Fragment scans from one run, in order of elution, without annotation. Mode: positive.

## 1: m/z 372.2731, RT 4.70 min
117.071 22
131.088 21
133.100 19
143.084 22
157.103 19
161.095 23
229.061 100
230.065 28
257.055 52
282.278 27

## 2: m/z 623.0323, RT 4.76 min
331.950 13
393.971 23
413.978 19
415.971 14
455.986 19
475.993 24
477.988 41
540.007 100
558.020 34
623.034 89

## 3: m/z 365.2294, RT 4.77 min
95.059 6
110.074 4
226.252 5
291.279 100
292.282 20
303.273 5
318.287 44
319.288 15
320.303 23
365.234 11

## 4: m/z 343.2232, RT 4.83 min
152.066 9
153.069 15
199.166 10
223.213 7
228.094 6
229.096 9
233.034 25
251.050 10
327.077 100
328.074 14

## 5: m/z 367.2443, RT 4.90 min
110.070 16
129.099 7
171.090 8
175.115 10
185.071 20
213.066 9
256.065 9
257.054 14
324.136 10
367.239 100

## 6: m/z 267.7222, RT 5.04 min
107.088 8
135.083 9
137.059 100
138.062 10
151.074 5
161.090 6
185.133 9
213.125 9
221.157 8
249.150 11

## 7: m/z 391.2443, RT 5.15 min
95.060 7
319.307 100
320.269 9
320.311 29
346.319 59
347.324 10
348.338 22
349.326 7
355.254 7
391.247 48

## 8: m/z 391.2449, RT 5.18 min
95.059 12
110.074 28
149.021 6
156.078 29
319.311 100
320.308 23
346.319 57
347.321 13
348.336 25
391.245 16

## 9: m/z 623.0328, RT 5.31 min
331.952 12
393.971 24
413.976 15
415.971 14
455.986 21
475.997 24
477.986 39
540.007 100
558.020 33
623.030 95

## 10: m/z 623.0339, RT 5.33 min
393.968 22
413.974 15
415.974 14
455.985 24
475.993 25
477.988 40
540.005 98
541.008 14
558.015 30
623.033 100

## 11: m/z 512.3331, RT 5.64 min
104.106 18
155.010 25
184.072 34
198.054 28
216.062 100
247.237 15
308.292 68
309.292 13
510.359 16
510.402 14

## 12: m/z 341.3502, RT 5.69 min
153.071 20
228.097 12
233.036 26
239.239 38
251.045 15
256.266 20
324.327 91
325.323 16
327.074 80
341.348 100

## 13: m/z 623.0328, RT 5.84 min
351.960 15
393.968 25
413.976 14
415.972 13
455.984 23
475.990 21
477.991 41
540.006 100
558.013 32
623.032 100

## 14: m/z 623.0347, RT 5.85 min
331.957 12
351.959 15
393.971 26
413.978 15
455.983 22
475.991 22
477.989 32
540.005 100
558.017 35
623.033 100

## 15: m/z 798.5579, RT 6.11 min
104.108 14
443.251 97
444.255 27
445.270 46
446.272 11
502.327 100
503.327 25
504.263 5
504.340 48
505.335 9

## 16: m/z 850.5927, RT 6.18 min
104.108 21
445.264 4
471.282 84
472.286 23
473.289 3
504.336 3
530.355 100
531.359 26
532.351 4

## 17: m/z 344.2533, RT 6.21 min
105.031 8
153.071 11
233.031 8
251.048 9
283.261 100
284.260 21
327.076 45
328.061 8
342.316 49
344.258 40

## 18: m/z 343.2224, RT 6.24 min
105.034 17
146.095 10
153.065 9
233.033 14
251.049 7
283.262 100
284.269 15
327.076 46
328.081 9
343.225 8

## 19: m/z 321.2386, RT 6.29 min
97.076 61
109.101 49
121.101 56
131.082 100
133.096 72
135.080 47
147.122 51
171.121 45
275.156 76
319.319 85

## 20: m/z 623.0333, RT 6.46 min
331.948 16
393.970 25
413.975 17
415.970 18
455.989 20
475.993 19
477.988 38
540.006 100
558.018 39
623.034 91

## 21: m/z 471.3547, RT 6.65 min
130.063 18
158.060 99
175.083 20
311.289 28
326.304 25
368.349 30
369.352 16
425.350 100
426.349 21
471.354 82

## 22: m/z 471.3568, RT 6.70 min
130.064 14
158.059 100
160.077 19
175.086 21
294.315 14
326.301 26
425.351 78
426.356 25
469.403 23
471.355 78

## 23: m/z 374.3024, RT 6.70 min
105.072 7
145.103 7
157.099 10
173.127 12
175.146 7
187.148 7
312.298 9
372.245 6
372.293 9
372.361 100

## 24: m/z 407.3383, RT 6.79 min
126.025 1
182.086 2
184.066 2
195.087 1
333.323 1
334.326 1
360.314 1
360.340 1
405.327 1
407.340 100

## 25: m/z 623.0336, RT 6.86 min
393.972 24
413.975 18
455.992 27
475.995 20
477.990 42
540.005 100
558.021 33
619.441 17
620.443 16
623.031 100

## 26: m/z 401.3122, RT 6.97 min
116.075 2
119.049 3
136.075 14
148.000 2
398.328 2
398.376 2
399.214 2
399.307 36
399.387 7
401.313 100

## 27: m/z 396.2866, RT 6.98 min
105.071 63
108.087 87
155.005 64
189.157 66
264.267 100
298.260 67
303.188 99
339.326 62
380.327 81
396.283 95

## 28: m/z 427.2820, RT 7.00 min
105.074 7
120.081 100
121.067 11
121.086 12
138.087 6
149.057 6
166.089 32
261.226 9
424.376 6
425.374 11

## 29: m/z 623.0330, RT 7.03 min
331.951 12
393.973 25
413.980 20
415.974 23
455.987 26
475.993 26
477.991 38
540.008 100
558.018 30
623.034 100

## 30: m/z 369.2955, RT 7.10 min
97.104 3
106.059 3
121.098 4
132.103 20
135.113 4
149.130 4
215.172 3
311.292 13
312.293 3
369.295 100

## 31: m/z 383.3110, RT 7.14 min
119.089 2
120.110 2
145.099 2
167.073 2
185.132 2
207.990 2
214.037 2
229.091 2
381.298 9
383.310 100

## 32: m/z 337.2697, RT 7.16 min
97.064 7
107.057 4
108.085 5
123.120 5
125.034 4
125.071 9
137.103 5
236.148 4
290.186 5
335.306 100

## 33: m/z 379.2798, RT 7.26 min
109.101 4
121.065 11
122.059 3
159.112 3
256.265 3
332.304 3
359.286 4
377.283 5
377.317 6
379.276 100

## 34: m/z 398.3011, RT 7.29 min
98.983 3
109.105 4
126.085 3
136.071 4
350.311 4
383.337 3
396.297 4
396.337 4
396.457 5
398.301 100

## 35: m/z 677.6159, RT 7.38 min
138.055 8
144.066 7
186.074 11
204.086 16
349.061 6
349.202 9
350.301 100
351.293 28
360.293 6
375.220 18

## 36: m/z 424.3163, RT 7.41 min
110.077 4
111.125 4
155.016 4
157.044 4
199.077 4
255.074 5
322.151 6
324.305 5
422.231 4
424.314 100

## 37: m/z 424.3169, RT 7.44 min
161.134 8
188.067 15
255.099 6
313.194 6
322.142 9
362.344 7
367.343 6
422.233 7
422.386 7
424.316 100

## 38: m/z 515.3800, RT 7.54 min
109.102 8
121.059 6
138.054 7
257.247 28
384.283 6
402.295 87
403.298 21
404.312 18
418.325 6
515.381 100

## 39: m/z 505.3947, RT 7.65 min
104.110 3
154.083 17
390.299 5
392.310 57
393.321 17
394.313 4
406.331 3
445.270 8
503.368 13
505.395 100

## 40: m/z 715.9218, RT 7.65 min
126.055 17
138.056 15
144.066 16
186.075 50
204.086 100
205.090 12
264.268 44
265.269 10
520.502 34
521.511 13

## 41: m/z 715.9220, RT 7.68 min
126.055 18
144.065 21
184.073 31
186.077 56
204.086 100
264.267 50
353.298 18
354.304 18
381.296 17
520.505 36

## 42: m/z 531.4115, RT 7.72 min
154.084 14
155.087 3
399.329 2
400.320 2
418.327 54
419.267 2
419.331 12
420.332 2
529.395 2
531.410 100

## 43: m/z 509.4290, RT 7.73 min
104.105 5
196.203 4
208.204 100
209.207 12
226.217 9
236.235 22
245.188 4
256.266 5
264.264 6
350.339 13

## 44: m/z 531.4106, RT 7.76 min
154.085 16
399.335 3
418.223 2
418.326 57
419.329 14
471.286 5
472.282 3
473.296 7
529.397 5
531.411 100

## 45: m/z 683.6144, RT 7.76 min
146.981 12
353.243 16
353.300 100
354.304 21
399.207 5
500.443 38
501.446 14
624.433 20
625.436 9
681.476 9

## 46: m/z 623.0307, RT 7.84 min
331.957 17
393.965 16
413.985 13
415.970 14
455.981 28
475.993 23
477.988 39
540.004 100
558.019 42
623.028 100

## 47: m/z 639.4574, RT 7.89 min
250.157 14
264.270 14
268.166 18
335.168 17
335.217 61
341.245 31
359.205 18
636.553 15
637.439 56
639.453 100

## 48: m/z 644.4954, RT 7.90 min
154.080 6
367.234 7
418.323 10
485.399 9
531.325 7
531.411 52
532.406 14
642.413 6
642.511 6
644.493 100

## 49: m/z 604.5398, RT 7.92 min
121.066 31
351.223 3
484.389 5
484.482 51
485.455 11
485.492 22
602.437 4
602.500 3
602.562 3
604.542 100

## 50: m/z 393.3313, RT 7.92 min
140.070 67
145.070 71
175.111 65
184.065 65
184.082 100
189.137 84
235.099 72
250.171 66
264.262 76
350.048 71

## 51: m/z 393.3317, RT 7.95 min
124.093 6
155.015 9
184.062 7
250.220 6
264.240 10
264.269 6
346.304 7
376.325 7
391.335 6
393.333 100

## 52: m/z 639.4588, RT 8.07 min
235.130 23
327.229 12
333.202 7
335.217 100
336.222 25
355.257 16
357.201 10
359.214 19
637.445 32
639.458 80

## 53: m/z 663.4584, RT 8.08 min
195.098 7
335.216 36
349.203 6
355.257 8
357.201 20
359.219 13
361.233 6
383.216 7
661.445 23
663.459 100

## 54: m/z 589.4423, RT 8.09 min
195.099 43
223.145 17
235.128 19
317.208 11
333.202 15
335.216 100
336.220 34
587.404 15
587.433 18
589.441 83

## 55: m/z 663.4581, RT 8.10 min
184.075 11
195.101 12
335.218 47
336.215 9
355.252 13
357.198 17
359.214 23
383.214 10
661.441 20
663.461 100

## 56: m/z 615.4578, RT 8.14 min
235.129 27
259.130 12
329.240 44
333.200 17
334.197 10
335.213 100
336.222 29
359.217 26
613.447 42
615.451 56

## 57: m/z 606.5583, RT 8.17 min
121.068 46
165.092 8
200.154 7
486.498 27
487.507 10
603.464 8
604.399 10
604.455 11
604.539 22
606.558 100

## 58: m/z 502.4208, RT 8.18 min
133.104 8
198.092 7
208.198 9
244.171 7
355.265 6
391.309 7
499.363 8
500.348 9
500.491 8
502.424 100

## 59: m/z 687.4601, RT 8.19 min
184.072 100
185.076 10
357.206 7
359.213 22
381.207 10
383.215 16
385.232 7
413.259 6
685.439 10
687.463 52

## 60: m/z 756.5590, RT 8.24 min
161.135 3
184.074 6
413.260 12
414.248 3
414.275 5
514.471 2
753.513 2
753.550 2
754.575 2
756.558 100

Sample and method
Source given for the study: animalia
MS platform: maXis
Preparation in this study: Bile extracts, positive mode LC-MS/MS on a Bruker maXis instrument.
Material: bile
Method: positive mode LC-MS/MS, maXis
Title: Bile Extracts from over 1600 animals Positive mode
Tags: Bile Acids, Animals, Bile Salts
Accession: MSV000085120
